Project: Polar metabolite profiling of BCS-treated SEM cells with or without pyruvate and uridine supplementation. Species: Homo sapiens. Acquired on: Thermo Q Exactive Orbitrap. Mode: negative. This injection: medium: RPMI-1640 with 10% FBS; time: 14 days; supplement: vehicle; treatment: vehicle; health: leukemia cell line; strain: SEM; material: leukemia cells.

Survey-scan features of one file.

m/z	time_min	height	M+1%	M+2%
426.056	8.49	6.5e4	-	-
377.017	8.49	6.4e4	-	-
407.027	8.49	6.2e4	-	-
306.985	8.51	8.5e5	16	9
364.991	8.51	8.0e5	18	9
257.981	8.51	5.4e5	-	-
427.053	8.51	2.6e5	-	-
304.067	8.51	2.1e5	-	-
586.992	8.51	9.4e4	-	-
259.985	8.51	8.8e4	-	-
424.054	8.51	8.4e4	-	-
423.060	8.51	7.0e4	-	-
396.059	8.51	5.9e4	-	-
664.119	8.52	2.5e5	28	14
426.070	8.52	2.0e5	-	-
280.972	8.52	1.1e5	-	-
249.149	8.52	9.2e4	-	-
84.009	8.52	9.1e4	-	-
380.049	8.52	8.3e4	-	-
390.982	8.52	8.2e4	-	-
131.071	8.52	8.2e4	-	-
349.997	8.52	7.7e4	-	-
193.008	8.52	7.7e4	-	-
244.046	8.52	7.5e4	-	-
235.170	8.52	7.0e4	-	-
302.052	8.52	5.7e4	-	-
134.046	8.54	1.4e5	-	-
295.885	8.54	9.4e4	-	-
123.902	8.54	7.5e4	-	-
280.983	8.54	5.8e4	-	-
100.986	8.54	5.7e4	-	-
290.088	8.56	8.0e4	-	-
139.984	8.57	1.1e6	-	-
231.051	8.57	9.6e4	-	-
146.025	8.57	7.1e4	-	-
221.082	8.57	7.0e4	-	-
155.071	8.57	5.9e4	-	-
506.980	8.59	1.2e5	23	9
546.957	8.59	1.2e5	28	20
166.054	8.60	2.5e5	-	-
562.954	8.60	2.2e5	-	-
123.009	8.60	1.2e5	-	-
141.980	8.60	1.1e5	-	-
294.994	8.60	9.1e4	-	-
270.011	8.60	5.8e4	-	-
157.123	8.62	8.9e5	-	-
112.988	8.62	8.7e5	-	-
80.965	8.62	5.5e5	-	-
123.015	8.62	2.0e5	-	-
129.056	8.62	1.8e5	-	-
124.988	8.62	7.2e4	-	-
343.028	8.62	6.3e4	-	-
184.991	8.62	6.1e4	-	-
183.012	8.62	6.1e4	-	-
183.103	8.62	6.1e4	-	-
74.025	8.62	5.9e4	-	-
257.981	8.65	3.4e5	-	-
165.019	8.65	2.8e5	-	-
171.066	8.65	1.7e5	-	-
323.062	8.65	1.4e5	-	-
197.977	8.65	1.2e5	-	-
201.052	8.65	9.9e4	-	-
173.082	8.65	9.6e4	-	-
250.028	8.65	6.7e4	-	-
114.056	8.65	6.6e4	-	-
81.046	8.65	6.3e4	-	-
364.991	8.67	4.3e5	-	-
151.003	8.67	2.2e5	-	-
423.039	8.67	1.2e5	-	-
201.113	8.67	9.9e4	-	-
233.066	8.67	9.1e4	-	-
166.999	8.67	6.4e4	-	-
274.971	8.67	6.2e4	-	-
118.051	8.70	8.4e5	-	-
564.952	8.70	2.4e5	-	-
320.964	8.70	1.8e5	-	-
201.981	8.70	1.2e5	-	-
215.056	8.70	1.2e5	-	-
187.097	8.70	1.1e5	-	-
185.112	8.70	1.0e5	-	-
394.067	8.70	8.1e4	-	-
242.176	8.70	7.9e4	-	-
177.040	8.70	7.4e4	-	-
441.049	8.70	6.8e4	-	-
180.989	8.70	6.6e4	-	-
163.113	8.70	6.2e4	-	-
127.040	8.70	5.8e4	-	-
123.061	8.72	3.9e5	-	-
110.025	8.72	2.4e5	-	-
368.088	8.72	2.4e5	-	-
281.470	8.72	1.6e5	-	-
125.024	8.72	1.4e5	-	-
211.001	8.72	1.3e5	-	-
317.049	8.72	1.2e5	-	-
561.970	8.72	1.1e5	-	-
387.078	8.72	1.1e5	-	-
155.035	8.72	1.0e5	-	-
311.062	8.72	8.3e4	-	-
379.049	8.72	6.2e4	-	-
281.028	8.72	5.7e4	-	-
563.949	8.74	9.2e5	-	-
369.085	8.74	9.0e5	-	-
413.075	8.74	1.4e5	9	18
76.970	8.75	3.3e5	-	-
308.098	8.75	2.9e5	10	-
143.035	8.75	1.6e5	-	-
269.014	8.75	1.4e5	-	-
198.986	8.75	1.3e5	-	-
565.945	8.75	1.2e5	26	-
200.020	8.75	1.1e5	-	-
173.045	8.75	8.6e4	-	-
336.062	8.75	8.2e4	-	-
361.039	8.75	8.1e4	-	-
129.030	8.75	7.9e4	-	-
187.022	8.75	7.1e4	-	-
191.010	8.75	7.1e4	-	-
261.149	8.75	7.0e4	-	-
113.061	8.75	5.8e4	-	-
380.067	8.77	1.7e5	-	-
255.992	8.77	1.1e6	11	5
357.067	8.77	7.4e5	13	-
430.008	8.77	4.6e5	12	3
448.019	8.77	4.3e5	23	-
395.064	8.77	3.6e5	-	-
337.058	8.77	3.3e5	-	-
203.020	8.77	2.7e5	-	-
309.063	8.77	2.4e5	-	-
321.046	8.77	2.1e5	-	-
370.088	8.77	1.4e5	25	-
402.013	8.77	1.2e5	-	-
137.036	8.77	1.1e5	-	-
512.991	8.77	1.0e5	12	-
116.035	8.77	1.0e5	-	-
221.030	8.77	9.9e4	-	-
375.078	8.77	9.6e4	-	-
371.020	8.77	9.5e4	-	-
353.070	8.77	8.9e4	-	-
458.902	8.77	8.7e4	-	-
351.037	8.77	8.6e4	-	-
353.089	8.77	8.2e4	-	-
219.014	8.77	8.1e4	-	-
446.003	8.77	8.0e4	-	-
413.057	8.77	7.9e4	-	-
277.974	8.77	7.9e4	-	-
397.080	8.77	7.7e4	-	-
346.992	8.77	6.9e4	-	-
93.001	8.77	6.7e4	-	-
399.023	8.77	6.5e4	-	-
486.975	8.77	6.0e4	-	-
356.056	8.77	5.9e4	-	-
308.068	8.77	5.9e4	-	-
397.059	8.77	5.8e4	-	-
117.019	8.80	1.0e6	-	-
163.073	8.80	8.7e5	-	-
212.002	8.80	5.9e5	11	-
154.062	8.80	5.8e5	-	-
138.015	8.80	3.5e5	-	-
155.000	8.80	3.5e5	-	-
380.063	8.80	3.1e5	-	-
364.069	8.80	2.4e5	-	-
381.084	8.80	1.5e5	-	-
96.977	8.80	1.3e5	-	-
277.144	8.80	1.2e5	-	-
185.082	8.80	1.1e5	-	-
395.046	8.80	9.7e4	-	-
121.012	8.80	9.6e4	-	-
200.986	8.80	9.4e4	-	-
545.080	8.80	6.7e4	-	-
422.040	8.80	6.3e4	-	-
126.019	8.80	6.2e4	-	-
364.056	8.82	8.4e5	-	-
364.991	8.82	6.9e5	14	7
382.080	8.82	5.8e5	-	-
382.067	8.82	4.2e5	-	-
366.057	8.82	3.7e5	-	-
353.053	8.82	3.1e5	16	-
419.067	8.82	2.6e5	-	-
137.007	8.82	1.5e5	-	-
172.958	8.82	1.5e5	-	-
108.004	8.82	1.1e5	-	-
165.002	8.82	1.1e5	-	-
398.058	8.82	9.0e4	-	-
216.032	8.82	8.6e4	-	-
297.882	8.82	8.2e4	-	-
152.980	8.82	7.7e4	-	-
523.099	8.82	7.6e4	-	-
259.984	8.82	7.0e4	-	-
294.179	8.82	6.9e4	-	-
188.020	8.82	6.1e4	-	-
275.092	8.82	6.0e4	-	-
299.044	8.82	5.9e4	-	-
274.000	8.82	5.7e4	-	-
405.028	8.84	9.2e4	-	-
247.046	8.84	6.2e4	-	-
408.059	8.85	1.1e6	13	-
401.057	8.85	7.6e5	16	-
148.033	8.85	3.8e5	19	-
347.025	8.85	3.8e5	19	-
407.063	8.85	3.0e5	-	-
106.996	8.85	2.3e5	-	-
